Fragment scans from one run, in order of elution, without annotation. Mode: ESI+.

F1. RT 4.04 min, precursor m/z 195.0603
83.0131 7
108.9976 4
110.0299 22
123.0039 11
138.0301 100
139.0331 6
147.0333 2
195.0603 28

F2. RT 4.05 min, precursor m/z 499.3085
86.0495 100
87.0506 4
110.0187 3
120.0424 6
132.0644 9
137.0223 3
140.1063 4
142.1244 13
151.0425 4
152.0742 4
154.0918 4
156.0681 23
157.0716 3
157.1006 16
158.1066 3
170.0870 4
176.0402 3
180.0727 6
184.0671 5
185.1004 4
195.0610 8
199.1558 4
214.1041 3
227.1156 5
228.0823 3
245.1660 22
253.1357 3
255.1140 25
256.1175 5
350.1520 4
480.1724 3
496.1976 5
496.2878 3
496.3474 3
497.1685 3
497.2296 11

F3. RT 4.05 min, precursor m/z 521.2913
86.0484 2
96.0010 2
120.0410 2
164.0765 2
179.0869 2
180.0730 4
195.0605 4
207.0863 5
208.0704 3
224.0665 2
225.0966 3
277.0953 2
295.1095 43
296.1146 5
338.1971 4
362.1951 8
363.1966 2
408.2025 89
409.2060 20
410.2120 3
518.1855 3
519.2110 3
519.2853 4
521.2917 100

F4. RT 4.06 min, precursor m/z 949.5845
86.0491 1
114.0874 2
225.1005 1
263.1562 6
291.1532 3
309.2009 3
310.2058 1
320.1461 2
338.1942 3
404.2508 1
422.2903 1
437.2711 1
439.2476 1
489.3437 1
516.3496 1
517.3344 2
518.3431 1
520.3110 3
521.2898 9
522.2943 3
538.3224 1
602.4296 2
619.3849 3
629.4429 2
630.4244 7
631.4297 3
637.3890 1
708.4295 2
802.5121 2
803.5165 1
946.3777 1
946.4847 2
946.6033 1
947.3914 1
947.5587 4
949.5861 100

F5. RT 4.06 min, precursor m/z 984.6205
86.0488 2
152.0740 1
180.0730 2
211.1163 2
229.1320 1
293.1705 1
310.1964 1
390.2293 2
391.2294 1
393.2403 2
475.2830 1
487.2863 1
489.3033 4
521.2964 1
522.2958 1
570.3254 3
571.3308 2
572.3433 11
573.3427 2
574.3608 1
649.3969 1
669.4025 2
671.4144 6
672.4173 2
740.4355 2
742.4550 4
743.4667 1
855.5450 2
980.5883 1
981.5128 1
981.5732 2
982.4040 1
982.4610 2
982.5208 2
982.5705 2
984.6218 100

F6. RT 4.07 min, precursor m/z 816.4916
86.0502 21
120.0433 6
136.0392 100
137.0422 13
157.1001 9
159.0597 8
183.1208 8
185.1002 11
211.1190 7
235.0855 14
245.1645 20
249.1381 6
283.1101 6
310.1943 9
315.1523 7
316.2115 7
338.1937 57
339.1971 9
348.1758 11
450.2482 13
473.2707 39
474.2741 12
479.2826 8
501.2669 88
502.2703 30
503.2784 7
521.2912 10
572.3071 94
573.3110 27
574.3138 7
685.3944 18
813.3142 6
813.4642 9
814.3098 7
814.3512 9
814.4271 12

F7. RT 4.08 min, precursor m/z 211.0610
115.0137 9
139.0508 8
140.0153 3
142.0298 5
166.0340 3
167.0292 15
168.0377 4
169.0450 100
170.0489 10
183.0262 4
185.0417 7
192.0394 5
193.0485 89
194.0529 12
209.1410 3
211.0614 86

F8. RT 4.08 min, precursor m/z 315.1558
103.0113 4
105.0267 7
137.0343 5
138.0427 25
139.0470 3
151.0525 6
152.0608 4
166.0788 3
167.0866 100
168.0906 9
269.1417 2
271.1621 9
315.1552 14

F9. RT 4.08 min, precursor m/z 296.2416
79.0061 15
80.9856 25
91.0085 20
93.0246 26
95.0403 19
107.0423 35
119.0470 16
121.0624 34
135.0805 14
145.0307 100
146.0291 15
150.0584 14
166.1273 21
182.0522 29
187.0501 14
199.0661 14
200.0495 16
207.0913 14
209.0583 14
210.0662 25
212.0829 14
217.0617 14
224.0784 14
226.0602 15
238.0667 17
238.0966 14
240.0780 14
252.0843 16
253.1029 16
254.0956 16
255.0707 14
279.1016 14
280.0815 21
294.0974 34
294.1305 14
294.1554 16

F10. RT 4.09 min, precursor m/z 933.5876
86.0486 2
120.0437 1
140.1058 1
163.0049 1
183.1213 1
195.0584 1
196.1068 2
211.1177 1
228.1488 1
229.1352 1
245.0992 1
247.1600 8
248.1614 2
275.1565 3
282.1652 1
309.2019 3
310.2020 1
320.1479 3
321.1617 1
394.3000 1
422.2953 1
433.2401 1
466.1996 1
473.2727 1
521.2969 2
606.3354 1
786.5109 2
787.5171 1
929.4989 1
930.4750 3
930.5551 3
931.3383 1
931.4367 2
931.5004 3
931.5701 2
933.5898 100

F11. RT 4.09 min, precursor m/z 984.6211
152.0730 2
180.0736 2
183.1195 2
211.1168 2
267.1867 3
293.1674 2
310.1962 4
320.1462 2
390.2288 5
393.2396 5
437.2707 2
475.2827 3
487.2868 2
489.3033 7
490.3138 2
521.2860 2
538.3157 2
570.3251 5
572.3422 18
573.3447 5
649.3884 2
669.4047 2
671.4147 9
672.4140 3
708.4238 2
742.4539 6
743.4557 3
855.5359 3
981.4267 2
981.5147 3
981.6075 4
982.4088 2
982.5034 3
982.5726 3
982.6262 4
984.6230 100

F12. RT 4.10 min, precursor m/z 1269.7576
310.1965 2
338.1917 2
342.2215 2
390.2312 3
437.2730 2
489.3028 5
520.3076 2
538.3223 2
572.3391 3
583.3470 2
590.3530 4
619.3839 3
620.3878 2
671.4111 7
672.4168 3
682.4117 3
689.4299 7
690.4323 4
708.4266 3
709.4446 3
760.4644 12
761.4709 3
762.4713 2
783.4725 2
822.5218 2
873.5479 10
874.5587 5
875.5434 2
986.6376 5
987.6378 2
1266.5808 2
1266.6555 2
1266.6945 3
1267.5995 2
1267.7363 4
1269.7583 100

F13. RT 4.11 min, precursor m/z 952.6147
225.0999 9
263.1560 6
291.1536 3
293.1699 5
310.1981 4
320.1473 5
338.1949 21
339.1975 3
393.2403 4
406.2619 10
407.2647 2
437.2694 18
438.2740 5
517.3374 2
519.3516 14
520.3109 20
521.3135 6
538.3213 12
539.3245 4
602.4299 3
619.3826 24
620.3860 9
630.4252 7
631.4277 3
632.4374 7
633.4412 3
637.3932 7
638.3965 3
708.4324 22
709.4329 8
710.4367 2
821.5207 4
822.5262 2
948.6056 2
949.5849 100
950.5872 64

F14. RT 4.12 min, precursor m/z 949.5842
225.1000 5
263.1557 4
291.1536 2
293.1695 3
309.2013 1
310.1992 3
320.1464 4
338.1948 11
339.1995 2
393.2405 2
406.2614 8
407.2665 2
409.2686 1
437.2694 10
438.2713 2
517.3347 1
519.3503 11
520.3107 10
521.3132 3
538.3221 7
539.3235 2
602.4286 2
619.3821 15
620.3861 4
630.4246 7
631.4261 3
632.4378 5
633.4428 2
637.3936 5
708.4326 12
709.4358 3
802.5186 2
821.5224 3
947.5314 2
947.6025 2
949.5848 100

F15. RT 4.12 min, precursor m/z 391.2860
80.9840 5
95.0403 5
95.9997 100
97.0031 5
97.0572 3
107.0437 4
121.0625 4
123.0776 4
130.0277 4
136.0762 4
139.0770 6
141.0912 9
142.0886 3
156.1053 10
176.0410 3
184.1058 3
191.0444 4
195.0637 5
217.0728 3
241.0641 4
249.0584 3
255.0722 3
261.1985 3
263.1159 4
266.0980 3
266.1204 4
279.2132 5
282.0966 4
287.1268 3
346.1350 3
375.1486 3
376.1493 3
389.1415 6
389.1731 5
389.2076 5
391.2855 67

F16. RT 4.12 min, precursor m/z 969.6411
86.0493 14
183.1200 9
185.0991 8
225.0997 14
229.1316 8
310.1970 21
338.1939 59
339.1989 12
393.2402 12
437.2673 79
438.2757 10
451.2865 8
516.3362 13
520.3113 61
521.3120 18
538.3230 46
539.3230 17
619.3821 84
620.3859 30
621.3894 10
637.3923 36
638.3962 16
708.4351 100
709.4341 49
710.4385 11
821.5197 43
822.5190 13
825.5437 10
861.5186 12
965.5940 8
966.4167 9
966.5091 9
966.5963 10
967.4962 17
967.6356 8
969.6266 37

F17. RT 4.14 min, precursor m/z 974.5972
86.0506 2
211.1205 1
217.1093 1
229.1325 3
251.1170 4
284.1430 1
338.1917 2
364.2124 2
377.1688 2
438.2733 2
463.2867 3
467.3175 3
520.3125 1
527.2834 3
528.2787 2
538.3095 1
546.3240 2
564.3378 3
580.4166 1
620.3823 3
645.4006 3
646.3950 2
663.4067 2
678.3490 2
709.4353 2
734.4473 5
735.4476 1
861.5200 3
862.5146 1
971.5068 3
971.5479 3
971.6289 2
972.4089 2
972.4661 2
972.5555 4
974.5997 100

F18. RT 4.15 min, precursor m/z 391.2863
80.9848 7
81.0213 9
95.0397 8
95.9998 100
97.0042 11
107.0433 7
133.0636 6
135.0103 6
135.0799 7
139.0767 7
141.0934 14
151.0391 7
153.0568 6
161.0284 6
175.0395 8
187.0539 7
188.0392 6
195.0599 6
228.0785 6
235.1231 6
243.0917 7
245.1456 6
251.0663 7
254.0731 6
279.2177 6
282.0906 8
312.1396 6
320.1186 7
332.1310 6
346.1294 6
374.1315 6
376.1472 6
389.1438 13
389.1871 11
389.3147 6
391.2862 79

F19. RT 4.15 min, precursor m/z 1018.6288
86.0497 7
120.0415 5
166.0915 25
170.1591 6
211.1189 5
216.0989 11
229.1304 10
310.2013 4
320.1450 20
329.1905 12
357.1922 42
358.1954 7
393.2408 9
433.2375 9
470.2819 65
471.2863 16
511.3490 5
527.2794 6
583.3710 62
584.3700 22
585.3829 6
604.3639 6
678.3521 36
679.3538 12
685.4334 5
696.4608 23
697.4660 13
698.4686 5
703.4403 5
774.4820 7
887.5474 4
1014.6345 11
1015.5543 7
1015.6304 20
1016.6493 21
1018.6263 100

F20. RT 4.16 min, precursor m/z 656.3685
70.0138 12
156.0693 2
183.1203 4
229.1320 100
230.1351 12
253.1351 3
281.1322 45
282.1361 6
428.2104 4

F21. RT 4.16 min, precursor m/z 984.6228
86.0488 5
156.0444 3
180.0715 3
229.1330 5
310.1964 3
344.1507 9
390.2321 4
393.2399 5
416.1854 4
451.2832 3
457.2422 3
470.2602 4
489.3019 5
520.3022 3
527.2831 4
528.2868 3
547.3113 4
548.3169 3
555.2799 3
570.3307 6
572.3442 8
612.3163 6
613.3175 3
669.3900 3
671.4147 4
678.3489 5
679.3501 4
920.5308 4
980.6054 7
981.3981 3
981.4819 4
981.5360 4
981.5877 6
982.4622 5
982.5692 5
984.6234 100

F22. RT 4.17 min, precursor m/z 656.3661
70.0137 14
86.0496 2
156.0679 3
183.1198 6
184.0768 4
211.1187 2
229.1317 100
230.1352 13
253.1343 3
281.1319 45
282.1346 6
428.2117 4
429.2140 2
653.3660 2
654.2886 3
654.3646 2

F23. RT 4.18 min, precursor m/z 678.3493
86.0491 3
120.0422 5
159.0581 3
163.0072 2
180.0785 3
180.1077 4
183.1184 4
188.0425 3
207.0877 8
208.1073 2
210.0864 2
211.1187 4
229.1332 13
245.1056 2
275.1573 2
279.1477 3
282.1620 6
353.2044 2
365.1246 2
365.1874 3
365.2249 2
378.2269 2
382.1659 7
392.2065 3
422.1973 4
468.2013 3
495.2542 6
496.2614 3
565.2603 28
566.2642 9
675.2873 5
675.3749 8
676.2886 4
676.3431 6
676.4463 3
678.3503 100

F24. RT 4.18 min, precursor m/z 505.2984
86.0485 9
120.0404 7
122.0572 7
132.0429 18
136.0401 6
150.0574 98
151.0605 14
156.1423 5
178.0567 89
179.0595 10
180.1202 8
195.0605 35
208.1179 14
216.0970 7
219.1250 22
233.1059 6
235.1216 5
236.1172 60
237.1236 6
247.1205 12
263.1537 6
264.1160 17
275.1192 16
291.1532 10
299.1789 8
349.2118 100
350.2178 12
360.2177 6
377.2066 8
395.2143 9
502.1845 6
502.2291 7
502.2867 5
503.2206 11
503.2610 11
505.2985 10

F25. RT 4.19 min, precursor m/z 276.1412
80.9849 2
95.0046 3
95.0409 2
98.9313 4
105.0273 3
108.0016 3
108.0389 2
110.0192 11
123.0287 3
124.0363 3
124.0717 5
136.0378 3
137.0245 8
141.0333 2
159.0509 2
160.0471 2
164.0382 3
166.0913 100
167.0941 12
174.0601 5
190.0573 4
191.0438 3
196.0608 2
205.0755 3
215.0900 3
216.0755 3
218.0892 3
230.0966 2
247.0747 3
256.1128 4
258.1206 2
274.0827 4
274.1281 5
276.1400 9

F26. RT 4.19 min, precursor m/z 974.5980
86.0493 4
120.0401 2
136.0402 3
184.0773 2
211.1183 2
223.0890 2
229.1320 4
251.1187 5
281.1250 2
320.1464 3
338.1918 2
354.2285 4
364.2083 2
377.1721 4
437.2562 2
438.2730 2
463.2863 2
467.3127 5
546.3230 3
564.3474 2
645.3983 3
659.4527 2
661.4620 3
663.4058 3
708.4302 2
709.4325 3
734.4434 6
847.5419 2
861.5090 3
970.4914 2
970.5493 2
971.5129 6
972.4080 2
972.5452 7
972.6095 5
974.5983 100

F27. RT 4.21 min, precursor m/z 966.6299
183.1209 11
211.1186 19
229.1300 10
239.1169 26
310.1977 47
311.2025 13
352.2110 48
353.2114 10
393.2408 53
394.2440 15
411.2518 33
451.2848 71
452.2886 23
492.3185 15
510.3225 10
520.3134 11
534.3271 53
535.3284 20
552.3359 38
553.3359 11
581.3652 60
582.3655 21
633.3972 100
634.4030 39
651.4080 35
652.4103 14
694.4541 10
722.4481 70
723.4467 32
825.5524 19
826.5513 11
835.5343 21
963.5040 11
963.6031 47
964.5215 12
964.6006 40

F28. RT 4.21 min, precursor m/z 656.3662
70.0135 11
86.0495 4
110.0293 3
120.0390 3
136.0372 3
156.0690 3
183.1204 4
184.0754 3
195.0599 3
211.1203 3
217.1087 2
229.1318 100
230.1367 11
249.1749 4
253.1352 3
261.1769 3
281.1320 40
282.1354 6
305.1706 5
321.1662 2
343.1534 2
428.2097 5
653.2577 3
653.2996 4
653.3699 3
654.2487 5
654.3178 3
654.3843 4

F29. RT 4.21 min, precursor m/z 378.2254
80.9862 24
110.0203 11
120.0407 21
134.0224 15
148.0407 11
160.0419 9
163.0124 9
175.0456 10
181.0682 11
188.0407 18
190.0594 12
194.0480 9
217.0536 12
219.1259 10
220.1088 15
226.0573 9
227.0723 10
228.0765 13
252.0818 11
254.0625 13
254.0951 11
263.1043 9
270.0957 11
286.0710 9
295.0999 12
306.0942 14
308.1121 12
318.1089 13
333.1322 10
334.0941 10
335.1146 12
358.1364 9
361.1322 9
362.1318 12
376.1430 48
378.2260 100

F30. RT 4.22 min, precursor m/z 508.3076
80.9855 11
86.0495 19
95.0057 7
120.0408 18
122.0562 11
132.0429 14
150.0570 100
151.0414 9
151.0619 10
166.0916 9
178.0570 65
179.0587 9
180.1191 9
195.0596 89
208.1194 24
210.0906 9
216.0992 15
219.1249 33
236.1159 70
237.1203 13
247.1203 10
264.1149 18
275.1214 12
291.1496 8
299.1824 11
349.2109 100
350.2130 24
357.1909 8
377.2067 8
395.2201 14
505.1711 8
505.2191 13
505.3001 13
506.2086 23
506.2880 16
508.3085 39

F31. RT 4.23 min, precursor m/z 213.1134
94.0200 2
96.0255 2
115.0138 2
118.0133 2
121.0373 17
122.0448 100
123.0483 6
130.0285 3
135.0547 4
152.0343 2
155.0372 3
156.0369 2
168.0390 3
169.0451 12
170.0507 5
171.0592 3
173.0492 2
174.0609 3
193.0509 5
198.0631 4
211.0632 6
213.1136 31

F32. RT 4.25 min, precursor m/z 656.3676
70.0138 11
86.0490 15
120.0414 13
140.0701 4
154.0879 5
156.0710 7
159.0599 4
163.0099 8
171.1177 6
183.1200 8
195.0592 7
229.1316 100
230.1371 16
245.1020 4
249.1379 4
249.1761 5
253.1332 5
271.1307 4
281.1305 45
282.1349 8
301.1378 5
305.1706 4
311.1622 5
334.2204 6
336.2371 8
367.1662 7
428.2111 7
429.2105 5
542.2923 7
543.2877 4
653.2892 8
653.3608 7
654.2444 9
654.3194 10
654.3711 9
656.3755 20

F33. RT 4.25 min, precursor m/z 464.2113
80.9853 2
86.0493 3
95.9986 3
118.0236 3
136.0387 11
165.0222 5
182.0536 3
187.0582 100
188.0608 10
190.0572 3
193.1059 14
195.0618 6
221.1046 13
222.1060 2
246.1296 6
255.1290 11
285.1380 2
349.1933 3
351.2152 4
439.2140 6
461.1732 3
461.2124 4
461.2745 3
462.1569 4
462.1952 5
462.2529 7
464.2128 36

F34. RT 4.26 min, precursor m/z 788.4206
80.9848 1
86.0499 5
120.0426 2
136.0408 2
173.0608 4
183.0859 2
183.1220 2
184.0786 1
192.0729 1
195.0612 2
207.0881 1
211.1202 2
229.1313 2
247.1206 1
279.1515 2
279.1885 2
287.1263 1
336.2383 1
353.2136 2
364.2478 3
378.1802 1
392.2458 3
393.2430 2
456.2361 1
476.2707 5
477.2735 1
479.1854 1
499.2453 1
505.3315 2
704.4347 2
717.3840 12
718.3862 5
785.4002 4
786.3030 2
786.4077 4
788.4231 100

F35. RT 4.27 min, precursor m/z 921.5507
86.0498 2
120.0412 1
183.1228 2
211.1196 1
228.1477 1
229.1318 2
245.1632 2
267.1837 3
302.1341 1
309.1662 2
320.1473 2
354.2288 3
355.2295 2
369.2603 1
408.2398 2
467.3159 3
468.3176 1
473.2770 1
491.2824 1
493.2904 1
509.2974 1
581.4037 1
590.3619 2
591.3533 1
592.3697 2
607.3138 2
608.3692 1
679.3998 2
681.4159 1
774.4822 6
775.4767 2
918.3892 2
918.5027 6
919.3663 2
919.5069 8
921.5509 100

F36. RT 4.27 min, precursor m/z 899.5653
70.0136 3
86.0493 13
120.0423 3
136.0390 4
155.0480 4
211.1186 3
216.0772 10
229.1306 4
241.1333 11
242.1346 2
319.1600 3
320.1467 43
321.1509 6
325.1996 4
326.2300 12
347.1318 3
354.2272 100
355.2305 20
397.1769 5
433.2401 9
438.2932 3
467.3177 96
468.2188 5
468.3227 29
469.2253 3
469.3238 3
483.2788 3
580.4068 25
581.3011 8
581.4105 10
650.3285 3
652.3381 5
896.3983 3
896.5096 4
897.4567 5
897.5059 5

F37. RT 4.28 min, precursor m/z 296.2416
79.0046 13
80.9852 14
91.0083 15
93.0238 21
95.0044 17
95.0399 19
105.0247 17
109.0593 23
131.0489 14
135.0438 12
135.0816 21
137.0357 13
137.0632 12
144.0458 15
145.0663 13
152.0605 27
157.0684 16
159.0853 17
175.0451 19
181.0714 13
181.1050 100
188.0475 14
210.0660 17
212.0919 14
214.0623 13
216.0455 13
224.0832 19
228.0760 16
238.0971 16
242.0943 16
252.0832 18
253.0964 13
255.0650 13
269.1682 13
294.0963 17
294.1334 19

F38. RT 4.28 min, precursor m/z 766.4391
80.9842 13
86.0491 67
120.0402 22
159.0609 10
183.1190 11
195.0625 10
199.1537 22
210.0917 10
211.1182 13
227.1536 12
228.1470 12
229.1343 38
255.1137 26
282.1635 25
291.1579 12
295.1815 10
329.1708 14
335.1875 16
354.2196 10
368.2077 100
369.2133 16
381.2010 12
389.1624 10
399.2165 33
405.2375 16
451.2360 10
465.2768 13
476.2693 11
481.3001 13
512.3050 41
513.3011 18
745.4495 13
763.3346 18
763.4128 31
764.3358 23
764.4155 34

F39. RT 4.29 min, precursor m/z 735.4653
86.0503 4
120.0425 4
175.0943 2
183.1213 3
211.1183 3
217.1067 3
228.1523 5
229.1326 17
230.1313 2
233.1071 3
245.1052 3
261.1036 4
282.1628 2
334.2235 3
336.2344 4
358.1674 3
359.1518 5
421.1366 2
421.2368 2
423.1811 2
424.1707 2
437.2678 2
507.2713 3
509.2872 3
620.3619 12
621.3697 5
622.3790 13
623.3772 5
691.4384 2
732.2717 2
732.3638 4
732.4494 4
733.2599 2
733.3428 12
733.4518 84
735.4673 100

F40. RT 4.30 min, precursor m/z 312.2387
79.0071 14
80.9855 15
81.0222 46
91.0087 24
93.0250 27
95.0031 14
95.0406 32
105.0275 22
107.0080 18
107.0433 28
109.0238 18
109.0592 43
117.0297 15
119.0440 18
121.0618 17
131.0478 23
133.0647 48
135.0451 19
137.0594 17
145.0645 18
147.0837 30
151.0795 27
153.0211 28
165.0969 30
179.1138 82
180.1465 38
187.0612 17
209.0921 100
249.1994 16
268.0825 18
275.1823 16
277.1997 42
283.1832 29
295.2092 15
310.0913 18
310.1316 30

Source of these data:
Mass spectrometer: impact HD
Preparation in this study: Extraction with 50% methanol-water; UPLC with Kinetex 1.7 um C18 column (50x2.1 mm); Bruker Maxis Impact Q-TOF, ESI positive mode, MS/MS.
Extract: 50% methanol in water
Run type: medium control
Time: day 4
Material: ground coffee culture extract
Data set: Paenibacillus and Pseudomonas | coffee culture | MS POS
Repository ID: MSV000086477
